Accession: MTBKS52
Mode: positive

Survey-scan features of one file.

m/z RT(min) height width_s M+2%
384.931 0.72 2.0e2 4 -
151.038 0.72 1.7e2 4 -
128.021 0.72 1.6e2 4 -
184.962 0.72 1.3e2 4 -
202.974 0.72 1.2e2 3 -
299.905 0.72 1.1e2 4 -
201.978 0.72 1.1e2 4 -
231.929 0.72 9.9e1 4 -
527.888 0.72 8.4e1 4 -
269.954 0.72 8.2e1 4 -
411.928 0.72 6.9e1 3 -
441.883 0.72 6.9e1 4 -
386.925 0.72 6.7e1 3 -
256.941 0.72 6.4e1 3 -
110.000 0.73 8.1e2 3 -
214.920 0.74 7.7e1 4 -
320.868 0.76 9.3e2 2 -
528.755 0.77 1.5e2 3 -
694.685 0.77 9.7e1 2 -
458.773 0.78 5.2e2 3 -
274.876 0.78 2.7e2 3 -
442.799 0.78 2.1e2 3 -
610.722 0.78 8.2e1 3 -
542.733 0.79 6.1e2 3 -
544.733 0.79 3.2e2 4 -
718.614 0.79 2.2e2 2 -
124.925 0.79 1.9e2 3 -
700.638 0.79 1.7e2 2 -
382.768 0.79 1.7e2 2 -
886.543 0.79 1.2e2 3 -
294.849 0.79 1.1e2 3 -
190.912 0.79 9.7e1 3 -
290.847 0.79 2.6e3 3 -
122.924 0.79 9.4e2 3 -
292.848 0.79 9.0e2 3 -
208.887 0.79 4.9e2 3 -
790.565 0.79 1.2e2 3 -
1214.367 0.79 6.7e1 4 -
112.897 0.81 4.9e2 2 -
204.872 0.82 2.1e2 2 -
104.102 0.83 6.1e2 3 -
171.018 0.83 3.3e2 2 -
185.034 0.83 3.1e2 4 -
166.916 0.83 7.7e1 2 -
296.069 0.83 7.4e1 3 -
174.896 0.84 1.9e2 5 -
446.761 0.84 1.4e2 3 -
105.112 0.84 9.0e1 3 -
258.114 0.85 1.3e2 4 -
305.137 0.85 6.8e1 3 -
148.058 0.85 6.0e2 3 -
130.048 0.85 4.7e2 4 -
102.056 0.85 1.3e2 2 -
147.076 0.86 3.3e2 4 -
104.071 0.86 1.6e2 2 -
252.978 0.86 6.9e1 4 -
215.021 0.87 2.1e2 4 -
219.029 0.88 2.3e2 5 -
564.218 0.88 7.6e1 2 -
455.117 0.89 8.7e2 2 -
138.054 0.90 4.2e2 3 -
247.046 0.91 7.7e1 6 -
543.132 0.92 6.0e2 3 -
335.066 0.92 4.4e2 2 -
490.181 0.92 3.2e2 3 -
325.112 0.92 3.2e2 3 -
489.195 0.92 2.6e2 4 -
148.062 0.92 2.1e2 6 -
343.125 0.92 2.1e2 2 -
161.095 0.92 1.3e2 2 -
666.188 0.92 9.7e1 2 -
123.057 0.92 9.5e1 4 -
163.062 0.92 7.7e1 4 -
348.069 0.93 9.0e2 3 -
276.121 0.93 4.6e2 3 -
127.040 0.93 1.9e2 3 -
484.117 0.93 1.4e2 2 -
783.210 0.93 1.1e2 3 -
261.040 0.93 9.8e1 3 -
514.130 0.93 9.2e1 4 -
217.133 0.93 8.2e1 2 -
441.105 0.93 7.4e1 2 -
136.066 0.93 7.2e1 3 -
475.184 0.93 6.4e1 3 -
381.064 0.94 3.3e3 3 -
383.080 0.94 8.3e2 4 -
263.017 0.94 5.9e2 9 -
723.197 0.94 4.4e2 3 20
365.106 0.94 4.3e2 3 -
643.168 0.94 1.2e2 3 -
613.161 0.94 1.1e2 4 -
133.064 0.94 6.8e1 5 -
460.203 0.95 5.7e2 2 -
265.019 0.95 8.2e1 4 -
118.085 0.96 4.0e2 3 -
277.035 0.96 1.9e2 8 -
517.010 0.96 1.5e2 7 -
623.066 0.97 1.8e2 4 -
242.990 0.98 6.7e2 3 -
280.950 0.98 1.2e2 4 -
